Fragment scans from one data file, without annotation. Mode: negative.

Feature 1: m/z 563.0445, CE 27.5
59.014/2
66.959/2
71.014/1
82.954/100
121.030/1
125.025/2
169.014/2
192.006/9
193.014/12
195.030/3
207.030/3
211.024/2
224.069/2
234.017/1
235.025/1
239.092/3
313.055/2
359.151/1
401.147/2
479.083/28
491.195/1
519.244/2

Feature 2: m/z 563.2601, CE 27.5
55.922/2
78.959/54
96.970/6
128.901/3
152.996/53
163.119/2
171.006/16
227.032/5
245.043/79
253.217/37
267.013/8
267.234/7
281.249/6
327.033/3
481.257/100
506.331/5
520.616/3

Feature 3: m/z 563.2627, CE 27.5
59.014/94
61.988/68
71.014/38
82.954/35
96.960/65
101.936/33
291.195/48
315.197/48
563.263/100

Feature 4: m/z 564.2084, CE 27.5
59.014/59
61.988/51
70.051/36
109.103/15
122.037/21
165.056/22
248.928/13
269.082/18
283.098/17
299.091/15
311.093/29
314.116/36
329.139/100
341.137/55
346.141/19
361.165/99
504.199/16
521.198/30

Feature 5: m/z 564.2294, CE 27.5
59.014/1
61.988/100
237.150/1

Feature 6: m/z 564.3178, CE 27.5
61.988/100
122.037/1
138.033/3
151.040/1
165.056/1
387.255/3
402.276/1
453.268/1
471.278/5
486.298/12
501.322/46
502.327/2

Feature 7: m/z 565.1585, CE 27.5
59.014/3
61.988/6
71.014/2
73.030/1
75.009/2
99.009/2
99.926/9
101.024/1
109.030/2
113.025/2
116.929/100
116.972/4
117.019/4
117.929/1
123.009/1
124.017/1
125.024/3
139.040/1
153.019/3
167.035/2
169.014/2
529.266/1

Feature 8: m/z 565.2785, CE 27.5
59.014/31
61.988/37
69.103/80
81.961/25
96.960/28
113.019/22
145.872/24
187.862/23
253.093/57
281.139/30
293.211/100
379.279/25
428.410/25
565.277/100

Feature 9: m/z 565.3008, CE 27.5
80.917/4
123.009/45
137.024/12
165.019/11
239.203/3
272.916/3
372.230/6
387.254/100
402.278/32
415.248/7
417.301/39
430.271/18
445.295/18
463.272/6
489.284/7
493.316/10
521.315/4

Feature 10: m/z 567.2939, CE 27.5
61.988/100
94.925/52
253.233/59
269.338/59
295.229/56
317.218/63
394.657/54
405.399/56

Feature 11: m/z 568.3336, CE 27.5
61.988/100
125.024/2
169.014/4
170.018/1

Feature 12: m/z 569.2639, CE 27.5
99.926/6
116.929/100
117.929/1
371.171/2

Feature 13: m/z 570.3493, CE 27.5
59.014/2
61.988/100
82.954/1
125.025/2

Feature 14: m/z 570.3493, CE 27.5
61.988/100

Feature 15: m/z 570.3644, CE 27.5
61.988/100

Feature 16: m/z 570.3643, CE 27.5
61.988/100
69.137/1

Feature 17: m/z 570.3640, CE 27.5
61.988/100

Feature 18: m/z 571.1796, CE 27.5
59.014/2
61.988/6
66.959/2
71.014/1
80.917/1
82.954/100
379.214/1
511.254/3

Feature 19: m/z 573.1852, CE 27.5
59.014/6
71.014/1
78.959/4
79.957/3
93.034/2
96.960/100
101.024/1
113.025/1
125.024/2
137.024/7
169.015/1
265.145/2

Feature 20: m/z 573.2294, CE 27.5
59.014/5
61.988/24
67.008/2
68.956/3
72.059/2
82.954/16
84.009/3
84.951/100
85.004/83
111.009/7
125.024/4
192.007/2
273.014/2
335.877/2
342.194/2
434.298/2
532.387/2

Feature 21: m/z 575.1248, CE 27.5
60.050/4
91.056/4
125.025/4
161.024/3
164.011/5
190.027/9
192.007/64
193.014/24
194.022/17
207.030/33
222.017/9
234.017/20
237.040/3
249.040/14
285.062/4
300.962/4
312.050/16
327.033/6
327.072/100
411.092/12

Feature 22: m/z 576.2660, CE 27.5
61.988/100
78.959/1

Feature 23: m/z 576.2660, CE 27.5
61.988/100

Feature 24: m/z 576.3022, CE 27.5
61.988/100

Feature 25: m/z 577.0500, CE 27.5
79.957/3
96.960/100
479.079/1

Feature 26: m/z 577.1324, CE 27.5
59.014/2
61.988/3
66.959/2
71.014/1
80.917/2
82.954/100
101.024/1
125.024/1
191.034/1
192.006/3
207.030/2
327.071/1
493.173/1
495.175/1
531.281/2

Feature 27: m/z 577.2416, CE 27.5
61.988/100
73.886/62
274.225/67
383.653/82
434.915/84

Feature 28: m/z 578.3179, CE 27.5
61.988/100
80.965/2
96.960/1

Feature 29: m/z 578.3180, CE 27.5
61.988/100
293.178/1
467.194/3

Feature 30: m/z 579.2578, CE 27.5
59.014/67
61.988/96
82.954/63
160.070/64
216.872/59
287.205/63
307.192/100
456.463/72
579.254/67

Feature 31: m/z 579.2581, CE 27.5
61.988/100
74.097/33
78.959/61
112.139/41
116.927/37
175.992/34
209.986/34
246.083/37
253.094/40
307.191/54
310.995/43
462.840/36

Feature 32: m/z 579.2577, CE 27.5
50.027/13
59.014/20
61.988/100
66.083/13
69.095/47
69.099/55
95.918/14
111.926/16
132.887/14
209.215/16
233.157/19
253.094/19
289.179/29
307.190/34
367.923/18
579.252/89

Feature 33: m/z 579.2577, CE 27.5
61.988/100
172.097/45
209.010/53
283.996/46
296.053/52
477.423/56
507.424/57
543.278/82

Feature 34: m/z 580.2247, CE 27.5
61.988/100
148.910/2
459.052/1
494.018/2

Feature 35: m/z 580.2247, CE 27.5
59.014/1
61.988/100
96.960/1
125.025/1
517.233/1

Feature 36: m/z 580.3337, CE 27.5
61.988/100
80.965/3
94.981/1
225.008/1

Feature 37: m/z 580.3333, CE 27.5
61.988/100
279.160/1

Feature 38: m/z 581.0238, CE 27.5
59.014/1
99.926/9
116.929/100
117.929/1
521.200/1

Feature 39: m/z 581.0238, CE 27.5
59.014/4
71.014/2
88.988/1
89.024/1
99.926/9
116.929/100
117.929/1
125.024/2
150.032/3
164.049/1
165.056/2
169.014/1
195.066/2
223.061/3
271.025/3
287.020/1
316.022/10
317.029/2
389.161/2
463.088/13
521.201/3
545.002/7

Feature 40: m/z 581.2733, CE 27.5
59.014/68
61.988/77
71.943/20
96.960/69
197.118/34
211.133/28
253.093/39
309.207/52
333.209/27
340.740/21
390.072/23
482.490/22
491.394/21
545.300/31
581.280/100

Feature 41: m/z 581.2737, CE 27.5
59.014/61
61.988/49
71.014/26
96.960/30
116.929/29
197.119/44
253.093/52
309.207/47
333.207/58
581.278/100

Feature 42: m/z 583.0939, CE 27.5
59.014/2
60.993/15
71.014/1
88.988/100
109.030/1
153.020/1
192.006/2
193.014/2
207.031/1
251.057/1
361.165/1
385.076/1
447.116/1
493.099/6
523.219/2

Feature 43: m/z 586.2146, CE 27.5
61.988/100

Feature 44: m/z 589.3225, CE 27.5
61.988/3
72.993/3
75.009/100

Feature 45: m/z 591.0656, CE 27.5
79.957/3
96.960/100
192.006/1
263.959/2
289.975/3
493.101/1
576.044/2
591.065/1

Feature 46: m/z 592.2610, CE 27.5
59.014/4
61.988/100
71.014/3
73.029/1
85.030/1
88.988/1
89.025/1
101.024/2
113.025/1
400.243/1
532.283/5

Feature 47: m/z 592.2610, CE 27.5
59.014/2
61.988/100
71.014/1
82.954/1
400.243/1
532.283/2

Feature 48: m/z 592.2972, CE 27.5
61.988/100
69.107/1

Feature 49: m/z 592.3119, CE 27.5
61.988/100

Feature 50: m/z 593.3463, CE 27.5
59.056/13
96.960/100
116.929/29
185.158/14
463.256/15
473.289/21
513.088/16

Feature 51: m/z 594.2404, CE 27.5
61.988/100

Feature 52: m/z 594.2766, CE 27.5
61.988/100
69.252/1

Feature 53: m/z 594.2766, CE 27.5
61.988/100
69.135/1

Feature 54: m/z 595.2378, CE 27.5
59.014/2
61.988/10
73.029/2
125.025/2
136.017/2
161.025/3
162.032/2
164.012/6
178.998/2
190.027/4
192.006/100
193.014/10
194.022/4
205.014/3
206.022/4
207.030/85
234.017/14
249.040/13
285.171/2
309.062/8
327.072/4
595.239/21

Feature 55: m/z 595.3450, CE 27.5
59.014/100
61.988/2
63.012/1
75.009/2
78.959/3
88.988/2
103.015/80
122.893/1
148.910/2
152.996/1
227.031/1
230.155/1

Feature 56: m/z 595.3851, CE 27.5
78.959/8
139.113/3
152.996/3
153.129/1
186.866/7
188.862/2
191.180/4
203.868/2
247.207/4
259.894/1
293.212/100
294.216/1
522.121/2
523.128/2
555.225/1
559.101/2
560.100/3

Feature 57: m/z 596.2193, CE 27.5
59.014/2
61.988/100
103.004/1

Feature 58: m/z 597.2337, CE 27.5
78.959/1
96.022/2
123.009/2
124.017/5
125.024/1
137.025/1
152.012/5
152.996/1
166.027/2
265.181/5
293.176/100
294.178/2
303.052/2

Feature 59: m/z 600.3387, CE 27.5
61.988/4
66.959/2
70.025/2
82.954/52
84.009/100
84.951/12
85.004/16
106.100/2
152.995/2
160.842/4
253.092/6
279.233/38
296.784/2
345.961/2

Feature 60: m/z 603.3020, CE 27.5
60.993/8
61.988/5
71.014/1
87.009/3
88.988/50
89.024/100
103.920/3
148.910/7
162.925/1
277.217/1
284.928/1
303.674/1
322.966/1
324.976/5

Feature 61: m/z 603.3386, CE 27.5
60.993/3
87.009/2
88.988/22
89.024/100

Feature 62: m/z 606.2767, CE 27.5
61.988/100
69.345/1

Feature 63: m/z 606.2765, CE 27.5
61.988/100
98.226/1

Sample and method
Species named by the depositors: Ardisia japonica
Acquired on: Q Exactive
Study: Reference metabolome of Ardisia japonica, several tissues, redundant spectra removed
